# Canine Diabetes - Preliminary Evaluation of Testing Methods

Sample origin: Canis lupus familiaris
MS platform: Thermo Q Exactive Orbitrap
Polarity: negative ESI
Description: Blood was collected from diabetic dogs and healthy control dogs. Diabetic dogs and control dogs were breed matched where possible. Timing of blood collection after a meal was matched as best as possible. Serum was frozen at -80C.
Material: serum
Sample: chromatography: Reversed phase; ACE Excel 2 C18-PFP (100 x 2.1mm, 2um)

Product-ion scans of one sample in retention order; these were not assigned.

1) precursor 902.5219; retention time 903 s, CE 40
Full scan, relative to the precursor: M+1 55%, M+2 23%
Product m/z	intensity
116.929	100
99.926	8

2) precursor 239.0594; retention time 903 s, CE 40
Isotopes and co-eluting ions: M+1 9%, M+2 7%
Product m/z	intensity
223.029	100
93.001	19
91.022	16
74.990	16
194.906	13
92.088	10
116.929	8
149.010	4
51.947	3
63.920	3

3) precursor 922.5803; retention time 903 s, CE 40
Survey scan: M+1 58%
Product m/z	intensity
112.986	100
568.270	23
627.314	20
82.886	18
144.816	18
90.900	15

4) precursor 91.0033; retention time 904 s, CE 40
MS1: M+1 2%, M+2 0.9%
Product m/z	intensity
65.014	100
53.763	77
64.679	77

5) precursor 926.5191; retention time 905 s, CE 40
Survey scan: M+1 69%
Product m/z	intensity
116.929	100
99.926	8

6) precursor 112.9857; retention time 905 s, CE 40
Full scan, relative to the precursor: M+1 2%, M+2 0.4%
Product m/z	intensity
68.995	100
112.986	3

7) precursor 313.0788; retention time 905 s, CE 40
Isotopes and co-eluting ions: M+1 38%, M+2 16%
Product m/z	intensity
91.022	100
74.990	42
93.001	37
115.921	7
252.286	6
244.977	5
283.249	5
234.854	5
118.951	5
120.882	5

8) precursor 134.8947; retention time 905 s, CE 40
Product m/z	intensity
134.895	100
99.926	8

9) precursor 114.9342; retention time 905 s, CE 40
Product m/z	intensity
114.934	100
97.931	34

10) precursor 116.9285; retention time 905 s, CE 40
Product m/z	intensity
116.929	100
99.926	35
100.926	1

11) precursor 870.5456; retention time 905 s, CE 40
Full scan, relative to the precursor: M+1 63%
Product m/z	intensity
112.985	100
93.038	67
653.543	63
418.911	59
648.270	57
179.893	57
470.566	56
486.497	54
73.968	53
341.698	48
407.394	48
108.984	41

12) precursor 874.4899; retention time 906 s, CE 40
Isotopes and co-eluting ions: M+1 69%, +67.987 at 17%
Product m/z	intensity
116.929	100
99.925	4

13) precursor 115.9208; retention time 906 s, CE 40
Product m/z	intensity
99.926	100
97.931	9

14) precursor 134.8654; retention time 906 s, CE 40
Product m/z	intensity
134.866	100
99.926	40

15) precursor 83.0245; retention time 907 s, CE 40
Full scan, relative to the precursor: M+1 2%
Product m/z	intensity
83.025	100
68.001	1
67.933	1

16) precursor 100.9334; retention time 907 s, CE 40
Product m/z	intensity
100.933	100
83.931	2
92.080	1

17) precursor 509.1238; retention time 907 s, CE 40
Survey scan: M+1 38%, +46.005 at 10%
Product m/z	intensity
99.926	100
509.124	38
176.896	22
177.906	21
92.081	20
177.939	19
249.757	18

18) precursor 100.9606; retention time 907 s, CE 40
Product m/z	intensity
100.961	100
83.930	6

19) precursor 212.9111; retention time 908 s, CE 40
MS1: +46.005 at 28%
Product m/z	intensity
118.924	100
197.992	32
115.921	17
212.910	9
100.933	7
139.105	4
154.952	4
88.999	4
87.114	4
135.892	3

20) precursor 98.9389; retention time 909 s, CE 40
Product m/z	intensity
98.939	100
92.004	2
58.034	2
78.079	2

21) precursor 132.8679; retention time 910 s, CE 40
Product m/z	intensity
132.868	100
65.014	3
97.931	2
106.041	1
67.029	1
105.045	1
95.886	1

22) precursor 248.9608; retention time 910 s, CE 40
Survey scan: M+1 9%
Product m/z	intensity
112.986	100
115.879	43
101.049	42
212.169	40

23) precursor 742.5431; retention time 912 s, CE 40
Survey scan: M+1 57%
Product m/z	intensity
279.233	100
92.080	45
283.265	25
116.929	19
78.958	15
585.796	14
281.248	14
158.940	13
571.218	12
108.049	12
51.974	11

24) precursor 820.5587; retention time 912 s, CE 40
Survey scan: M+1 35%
Product m/z	intensity
116.929	100
279.233	54
221.839	30
79.868	27
78.959	27

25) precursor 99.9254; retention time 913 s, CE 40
Product m/z	intensity
99.926	100
97.931	6
83.930	1

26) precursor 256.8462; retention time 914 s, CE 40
Product m/z	intensity
116.929	100
99.926	9

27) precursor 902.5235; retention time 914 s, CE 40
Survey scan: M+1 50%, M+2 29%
Product m/z	intensity
116.929	100
99.926	8
92.089	3
386.931	2
532.866	2

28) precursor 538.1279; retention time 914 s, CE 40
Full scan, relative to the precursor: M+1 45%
Product m/z	intensity
99.926	100
52.920	49
118.924	48
293.880	47
112.118	43
146.003	40

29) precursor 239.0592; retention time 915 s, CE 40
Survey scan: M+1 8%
Product m/z	intensity
223.029	100
74.990	19
91.022	15
93.001	14
149.010	13
116.929	12
206.997	6
92.080	5
223.007	3

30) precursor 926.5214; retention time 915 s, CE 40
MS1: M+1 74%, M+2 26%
Product m/z	intensity
116.929	100
99.926	9

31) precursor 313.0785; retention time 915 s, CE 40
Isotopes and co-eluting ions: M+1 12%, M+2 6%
Product m/z	intensity
91.022	100
93.001	32
74.990	29
92.088	19
100.934	6
218.962	4
87.985	4

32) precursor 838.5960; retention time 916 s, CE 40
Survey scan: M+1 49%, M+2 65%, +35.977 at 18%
Product m/z	intensity
778.565	100
303.233	74
78.959	59
567.328	58
212.793	51
240.151	50
295.940	48
81.903	48

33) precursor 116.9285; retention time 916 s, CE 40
Product m/z	intensity
116.929	100
99.926	34
100.926	1

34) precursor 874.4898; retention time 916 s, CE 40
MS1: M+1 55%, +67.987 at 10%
Product m/z	intensity
116.929	100
99.926	5

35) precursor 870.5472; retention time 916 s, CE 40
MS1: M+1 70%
Product m/z	intensity
112.986	100
577.716	25
749.118	22
679.288	19
107.106	14

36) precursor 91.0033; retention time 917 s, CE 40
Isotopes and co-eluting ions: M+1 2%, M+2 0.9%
Product m/z	intensity
65.014	100
63.916	42

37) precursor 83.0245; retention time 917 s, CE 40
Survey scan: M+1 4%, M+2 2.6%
Product m/z	intensity
83.025	100
66.959	1
68.001	1

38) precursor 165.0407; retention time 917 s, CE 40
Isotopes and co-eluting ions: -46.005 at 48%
Product m/z	intensity
149.010	100
165.040	8
93.001	8
66.009	8
116.929	8
82.041	8
74.990	6
103.937	6
92.083	6

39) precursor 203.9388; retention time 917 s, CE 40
Product m/z	intensity
106.041	100
75.547	11
128.432	10
60.509	8
88.194	8
176.980	8
50.388	8
94.423	8
61.810	7

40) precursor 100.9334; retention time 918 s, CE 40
Product m/z	intensity
100.933	100
83.930	1

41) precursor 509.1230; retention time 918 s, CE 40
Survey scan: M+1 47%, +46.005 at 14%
Product m/z	intensity
99.926	100
509.125	62
177.903	27
100.933	25
325.668	18
344.112	17

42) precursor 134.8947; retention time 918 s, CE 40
Product m/z	intensity
134.895	100
99.926	7

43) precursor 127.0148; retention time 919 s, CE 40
Product m/z	intensity
75.729	100
59.148	88
77.604	85
91.851	82
114.792	75

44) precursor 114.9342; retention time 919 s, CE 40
Product m/z	intensity
114.934	100
97.931	34
68.995	1

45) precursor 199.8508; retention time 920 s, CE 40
Product m/z	intensity
199.852	100
99.926	92
162.839	24
164.836	7
159.031	5
123.892	5
138.102	5

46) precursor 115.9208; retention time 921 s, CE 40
Product m/z	intensity
99.926	100
97.931	10
89.014	2

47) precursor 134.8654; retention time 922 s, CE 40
Product m/z	intensity
134.866	100
99.926	41

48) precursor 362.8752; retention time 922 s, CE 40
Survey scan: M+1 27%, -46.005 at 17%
Product m/z	intensity
99.926	100
68.196	58
141.437	57
114.949	54
52.542	48

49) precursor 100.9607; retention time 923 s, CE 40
Product m/z	intensity
100.961	100
83.930	6

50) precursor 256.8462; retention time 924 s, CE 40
Product m/z	intensity
116.929	100
99.926	8

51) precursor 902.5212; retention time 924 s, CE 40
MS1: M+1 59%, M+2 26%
Product m/z	intensity
116.929	100
99.926	8
811.070	2

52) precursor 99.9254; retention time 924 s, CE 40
Product m/z	intensity
99.926	100
97.931	6

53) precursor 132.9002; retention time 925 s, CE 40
Product m/z	intensity
132.900	100
65.014	10
97.931	4
106.041	2

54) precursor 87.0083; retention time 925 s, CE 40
Product m/z	intensity
87.008	100
75.659	12
80.154	12
68.921	12
64.155	11

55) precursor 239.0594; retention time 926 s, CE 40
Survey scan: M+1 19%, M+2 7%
Product m/z	intensity
223.029	100
91.022	16
93.001	11
74.990	11
116.929	6
149.010	5
194.907	3
115.921	3
84.114	2
72.954	2
71.905	2

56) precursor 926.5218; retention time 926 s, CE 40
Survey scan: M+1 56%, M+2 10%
Product m/z	intensity
116.929	100
99.926	9

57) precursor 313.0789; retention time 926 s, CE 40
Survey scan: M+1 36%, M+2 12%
Product m/z	intensity
91.022	100
93.001	41
74.990	40
99.925	6
115.921	5
116.928	4
269.753	4

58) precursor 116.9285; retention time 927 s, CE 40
Product m/z	intensity
116.929	100
99.926	36
100.926	1

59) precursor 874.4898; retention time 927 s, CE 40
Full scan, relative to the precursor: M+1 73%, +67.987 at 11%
Product m/z	intensity
116.929	100
92.080	5
437.770	2
790.253	2

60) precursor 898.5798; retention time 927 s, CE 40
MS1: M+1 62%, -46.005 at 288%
Product m/z	intensity
116.929	100
112.986	48
881.046	13
297.220	12
121.929	12
